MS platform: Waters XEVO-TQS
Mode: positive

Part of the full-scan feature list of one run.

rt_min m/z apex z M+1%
6.61 116.138 1.3e8 - -
6.61 115.626 1.3e8 - -
6.61 115.690 1.3e8 - -
6.61 115.754 1.3e8 - -
6.61 115.818 1.3e8 - -
6.61 115.882 1.3e8 - -
6.61 115.946 1.3e8 - -
6.61 116.010 1.3e8 - -
6.61 116.074 1.3e8 - -
6.64 360.562 1.3e8 - -
6.64 360.626 1.3e8 - -
6.64 360.690 1.3e8 - -
6.64 361.266 1.3e8 - -
6.64 361.202 1.3e8 - -
6.64 361.074 1.3e8 - -
6.64 361.010 1.3e8 - -
6.64 360.946 1.3e8 - -
6.64 360.882 1.3e8 - -
6.64 360.818 1.3e8 - -
6.64 360.754 1.3e8 - -
6.64 361.138 1.3e8 - -
6.68 360.498 1.3e8 - -
6.68 358.449 1.3e8 - -
6.68 359.346 1.3e8 - -
6.71 359.410 1.3e8 - -
6.71 361.331 1.3e8 - -
6.78 126.065 1.3e8 - -
6.78 125.745 1.3e8 - -
6.78 125.616 1.3e8 - -
6.78 125.681 1.3e8 - -
6.78 126.193 1.3e8 - -
6.78 166.859 1.3e8 - -
6.78 167.051 1.2e8 - -
6.78 166.730 1.2e8 - -
6.81 126.129 1.3e8 - -
6.81 125.809 1.3e8 - -
6.81 126.001 1.3e8 - -
6.81 125.937 1.3e8 - -
6.81 166.794 1.3e8 - -
6.81 167.115 1.3e8 - -
6.81 166.923 1.2e8 - -
6.81 125.552 1.2e8 - -
6.85 125.873 1.3e8 - -
6.85 144.573 1.3e8 - -
6.85 145.213 1.3e8 - -
6.85 144.893 1.3e8 - -
6.85 144.829 1.3e8 - -
6.85 144.765 1.3e8 - -
6.85 144.701 1.3e8 - -
6.85 145.085 1.3e8 - -
6.85 145.021 1.3e8 - -
6.85 145.149 1.3e8 - -
6.85 144.957 1.3e8 - -
6.85 144.637 1.3e8 - -
6.85 166.987 1.3e8 - -
6.85 126.257 1.3e8 - -
6.85 167.179 1.2e8 - -
6.85 166.666 1.1e8 - -
6.85 167.243 1.1e8 - -
6.85 166.602 1.1e8 - -
6.88 358.449 1.3e8 - -
6.88 144.509 1.3e8 - -
6.92 359.410 1.3e8 - -
6.92 361.331 1.3e8 - -
6.92 145.277 1.3e8 - -
6.95 587.407 1.3e8 - -
6.95 587.535 1.3e8 - -
6.95 587.663 1.3e8 - -
6.95 587.343 1.3e8 - -
6.95 587.279 1.3e8 - -
6.95 587.023 1.3e8 - -
6.95 587.215 1.3e8 - -
6.95 543.871 1.3e8 - -
6.95 543.807 1.3e8 - -
6.95 543.743 1.3e8 - -
6.95 543.679 1.3e8 - -
6.95 543.615 1.3e8 - -
6.95 543.551 1.3e8 - -
6.95 543.487 1.3e8 - -
6.95 543.423 1.3e8 - -
6.95 543.359 1.3e8 - -
6.95 543.295 1.3e8 - -
6.95 543.167 1.3e8 - -
6.95 543.103 1.3e8 - -
6.95 543.039 1.3e8 - -
6.95 542.975 1.3e8 - -
6.95 543.231 1.3e8 - -
6.95 565.895 1.3e8 - -
6.95 565.767 1.3e8 - -
6.95 565.703 1.3e8 - -
6.95 565.255 1.3e8 - -
6.95 565.127 1.3e8 - -
6.95 521.783 1.3e8 - -
6.95 521.719 1.3e8 - -
6.95 521.654 1.3e8 - -
6.95 521.590 1.3e8 - -
6.95 521.526 1.3e8 - -
6.95 521.462 1.3e8 - -
6.95 521.398 1.3e8 - -
6.95 521.334 1.3e8 - -
6.95 521.270 1.3e8 - -
6.95 521.206 1.3e8 - -
6.95 521.078 1.3e8 - -
6.95 521.142 1.3e8 - -
6.95 543.935 1.3e8 - -
6.95 521.911 1.3e8 - -
6.95 521.847 1.3e8 - -
6.95 521.014 1.3e8 - -
6.95 521.975 1.3e8 - -
6.95 542.911 1.3e8 - -
6.95 520.950 1.3e8 - -
6.98 805.208 1.3e8 - -
6.98 805.144 1.3e8 - -
6.98 805.080 1.3e8 - -
6.98 805.016 1.3e8 - -
6.98 804.952 1.3e8 - -
6.98 804.888 1.3e8 - -
6.98 805.400 1.3e8 - -
6.98 805.336 1.3e8 - -
6.98 805.272 1.3e8 - -
6.98 804.760 1.3e8 - -
6.98 804.696 1.3e8 - -
6.98 804.056 1.3e8 - -
6.98 803.992 1.3e8 - -
6.98 804.824 1.3e8 - -
6.98 147.070 1.3e8 - -
6.98 147.006 1.3e8 - -
6.98 146.942 1.3e8 - -
6.98 848.742 1.3e8 - -
6.98 848.037 1.3e8 - -
6.98 848.806 1.3e8 - -
6.98 849.446 1.3e8 - -
6.98 849.382 1.3e8 - -
6.98 849.702 1.3e8 - -
6.98 849.638 1.3e8 - -
6.98 849.574 1.3e8 - -
6.98 849.510 1.3e8 - -
6.98 849.062 1.3e8 - -
6.98 848.998 1.3e8 - -
6.98 848.934 1.3e8 - -
6.98 848.870 1.3e8 - -
6.98 849.318 1.3e8 - -
6.98 849.254 1.3e8 - -
6.98 849.190 1.3e8 - -
6.98 849.126 1.3e8 - -
6.98 805.720 1.3e8 - -
6.98 805.656 1.3e8 - -
6.98 805.592 1.3e8 - -
6.98 499.118 1.3e8 - -
6.98 499.182 1.3e8 - -
6.98 499.246 1.3e8 - -
6.98 805.528 1.3e8 - -
6.98 499.630 1.3e8 - -
6.98 805.464 1.3e8 - -
6.98 499.566 1.3e8 - -
6.98 499.502 1.3e8 - -
6.98 499.438 1.3e8 - -
6.98 499.374 1.3e8 - -
6.98 499.310 1.3e8 - -
6.98 499.758 1.3e8 - -
6.98 849.766 1.3e8 - -
6.98 805.784 1.3e8 - -
6.98 477.477 1.3e8 - -
6.98 499.054 1.3e8 - -
6.98 499.694 1.3e8 - -
6.98 477.541 1.3e8 - -
6.98 803.928 1.3e8 - -
6.98 499.950 1.3e8 - -
6.98 847.973 1.3e8 - -
6.98 477.413 1.3e8 - -
6.98 498.990 1.3e8 - -
6.98 499.822 1.3e8 - -
6.98 498.926 1.3e8 - -
6.98 849.830 1.3e8 - -
6.98 499.886 1.3e8 - -
6.98 500.014 1.2e8 - -
6.98 498.862 1.2e8 - -
6.98 850.342 1.0e8 - -
7.02 761.610 1.3e8 - -
7.02 761.546 1.3e8 - -
7.02 761.482 1.3e8 - -
7.02 761.418 1.3e8 - -
7.02 761.354 1.3e8 - -
7.02 761.674 1.3e8 - -
7.02 716.155 1.3e8 - -
7.02 716.283 1.3e8 - -
7.02 761.290 1.3e8 - -
7.02 760.202 1.3e8 - -
7.02 760.138 1.3e8 - -
7.02 760.074 1.3e8 - -
7.02 760.010 1.3e8 - -
7.02 759.946 1.3e8 - -
7.02 761.098 1.3e8 - -
7.02 761.034 1.3e8 - -
7.02 760.970 1.3e8 - -
7.02 761.226 1.3e8 - -
7.02 716.347 1.3e8 - -
7.02 761.162 1.3e8 - -
7.02 760.586 1.3e8 - -
7.02 760.522 1.3e8 - -
7.02 760.458 1.3e8 - -
7.02 760.394 1.3e8 - -
7.02 760.330 1.3e8 - -
7.02 760.266 1.3e8 - -
7.02 760.906 1.3e8 - -
7.02 629.598 1.3e8 - -
7.02 760.842 1.3e8 - -
7.02 760.778 1.3e8 - -
7.02 760.714 1.3e8 - -
7.02 760.650 1.3e8 - -
7.02 540.414 1.3e8 - -
7.02 540.350 1.3e8 - -
7.02 540.222 1.3e8 - -
7.02 540.158 1.3e8 - -
7.02 540.093 1.3e8 - -
7.02 540.030 1.3e8 - -
7.02 539.966 1.3e8 - -
7.02 584.782 1.3e8 - -
7.02 584.718 1.3e8 - -
7.02 584.654 1.3e8 - -
7.02 583.950 1.3e8 - -
7.02 583.886 1.3e8 - -
7.02 759.882 1.3e8 - -
7.02 584.846 1.3e8 - -
7.05 358.449 1.3e8 - -
7.05 144.445 1.3e8 - -
7.05 146.686 1.3e8 - -
7.05 146.750 1.3e8 - -
7.05 146.622 1.3e8 - -
7.05 147.198 1.3e8 - -
7.05 147.134 1.3e8 - -
7.05 146.878 1.3e8 - -
7.05 146.814 1.3e8 - -
7.15 146.558 1.3e8 - -
7.19 359.474 1.3e8 - -
7.22 678.255 1.3e8 - -
7.22 678.319 1.3e8 - -
7.22 678.383 1.3e8 - -
7.22 678.447 1.3e8 - -
7.22 678.511 1.3e8 - -
7.22 678.575 1.3e8 - -
7.22 678.639 1.3e8 - -
7.26 360.050 1.3e8 - -
7.26 359.922 1.3e8 - -
7.26 359.858 1.3e8 - -
7.26 359.730 1.3e8 - -
7.26 359.602 1.3e8 - -
7.26 359.538 1.3e8 - -
7.26 360.434 1.3e8 - -
7.26 590.032 1.3e8 - -
7.26 590.096 1.3e8 - -
7.26 590.160 1.3e8 - -
7.26 590.224 1.3e8 - -
7.26 590.288 1.3e8 - -
7.26 590.352 1.3e8 - -
7.26 590.480 1.3e8 - -
7.26 590.544 1.3e8 - -
7.26 590.608 1.3e8 - -
7.26 590.672 1.3e8 - -
7.26 590.416 1.3e8 - -
7.26 361.459 1.3e8 - -
7.26 361.395 1.3e8 - -
7.26 251.707 1.3e8 - -
7.26 251.579 1.3e8 - -
7.26 251.771 1.3e8 - -
7.26 252.220 1.3e8 - -
7.26 252.156 1.3e8 - -
7.26 252.092 1.3e8 - -
7.26 252.028 1.3e8 - -
7.26 251.964 1.3e8 - -
7.26 251.900 1.3e8 - -
7.26 251.835 1.3e8 - -
7.26 634.656 1.3e8 - -
7.26 634.592 1.3e8 - -
7.26 634.144 1.3e8 - -
7.26 634.208 1.3e8 - -
7.26 634.272 1.3e8 - -
7.26 634.336 1.3e8 - -
7.26 634.400 1.3e8 - -
7.26 634.464 1.3e8 - -
7.26 634.528 1.3e8 - -
7.26 546.048 1.3e8 - -
7.26 546.112 1.3e8 - -
7.26 546.176 1.3e8 - -
7.26 546.688 1.3e8 - -
7.26 546.624 1.3e8 - -
7.26 546.560 1.3e8 - -
7.26 546.496 1.3e8 - -
7.26 546.432 1.3e8 - -
7.26 546.368 1.3e8 - -
7.26 546.304 1.3e8 - -
7.26 546.240 1.3e8 - -
7.26 572.105 1.3e8 - -
7.26 572.041 1.3e8 - -
7.26 571.977 1.3e8 - -
7.26 571.913 1.3e8 - -
7.26 571.849 1.3e8 - -
7.26 569.737 1.3e8 - -
7.26 571.785 1.3e8 - -
7.26 571.721 1.3e8 - -
7.26 571.657 1.3e8 - -
7.26 571.593 1.3e8 - -
7.26 571.529 1.3e8 - -
7.26 571.465 1.3e8 - -
7.26 570.249 1.3e8 - -
7.26 570.121 1.3e8 - -
7.26 570.057 1.3e8 - -
7.26 569.993 1.3e8 - -
7.26 569.929 1.3e8 - -
7.26 569.865 1.3e8 - -
7.26 569.801 1.3e8 - -
7.26 502.639 1.3e8 - -
7.26 502.575 1.3e8 - -
7.26 502.511 1.3e8 - -
7.26 502.447 1.3e8 - -
7.26 502.383 1.3e8 - -
7.26 502.319 1.3e8 - -
7.26 502.255 1.3e8 - -
7.26 502.191 1.3e8 - -
7.26 502.127 1.3e8 - -
7.26 502.063 1.3e8 - -
7.26 501.999 1.3e8 - -
7.26 502.703 1.3e8 - -
7.26 252.284 1.3e8 - -
7.26 634.720 1.3e8 - -
7.26 634.080 1.3e8 - -
7.26 251.515 1.3e8 - -
7.26 570.313 1.3e8 - -
7.26 458.141 1.3e8 - -
7.26 458.461 1.3e8 - -
7.26 634.016 1.2e8 - -
7.26 458.269 1.2e8 - -
7.26 458.333 1.2e8 - -
7.26 570.377 1.2e8 - -
7.26 458.205 1.2e8 - -
7.26 458.397 1.2e8 - -
7.26 634.784 1.1e8 - -
7.26 458.525 1.1e8 - -
7.26 253.821 1.1e8 - -
7.26 253.949 1.1e8 - -
7.26 458.077 1.1e8 - -
7.26 634.848 1.1e8 - -
7.26 253.757 1.0e8 - -
7.29 570.185 1.3e8 - -
7.32 144.573 1.3e8 - -
7.32 144.893 1.3e8 - -
7.32 144.829 1.3e8 - -
7.32 145.213 1.3e8 - -
7.32 144.701 1.3e8 - -
7.32 144.765 1.3e8 - -
7.32 145.085 1.3e8 - -
7.32 145.021 1.3e8 - -
7.32 144.957 1.3e8 - -
7.32 145.149 1.3e8 - -
7.32 144.637 1.3e8 - -
7.36 144.509 1.3e8 - -
7.36 145.277 1.3e8 - -
7.43 146.814 1.3e8 - -
7.43 146.750 1.3e8 - -
7.43 573.322 1.3e8 - -
7.43 573.258 1.3e8 - -
7.43 573.130 1.3e8 - -
7.43 573.066 1.3e8 - -
7.43 573.962 1.3e8 - -
7.43 573.898 1.3e8 - -
7.43 573.834 1.3e8 - -
7.43 573.770 1.3e8 - -
7.43 573.706 1.3e8 - -
7.46 146.942 1.3e8 - -
7.46 573.450 1.3e8 - -
7.46 573.386 1.3e8 - -
7.46 573.514 1.3e8 - -
7.46 573.642 1.3e8 - -
7.46 573.578 1.3e8 - -
7.46 628.446 1.1e8 - -
7.49 584.398 1.1e8 - -
7.49 584.334 1.1e8 - -
7.49 584.270 1.1e8 - -
7.49 584.462 1.1e8 - -
7.49 584.526 1.1e8 - -
7.53 688.114 1.3e8 - -
7.53 688.050 1.3e8 - -
7.53 688.178 1.3e8 - -
7.53 688.242 1.3e8 - -
7.53 688.306 1.3e8 - -
7.53 688.370 1.3e8 - -
7.53 688.434 1.3e8 - -
7.53 688.498 1.3e8 - -
7.53 688.562 1.3e8 - -
7.53 688.626 1.3e8 - -
7.53 820.381 1.3e8 - -
7.53 687.986 1.3e8 - -
7.53 688.690 1.3e8 - -
7.53 687.922 1.2e8 - -
7.53 688.754 1.2e8 - -
7.53 540.350 1.2e8 - -
7.53 540.286 1.2e8 - -
7.53 540.478 1.1e8 - -
7.53 540.414 1.1e8 - -
7.53 540.542 1.1e8 - -
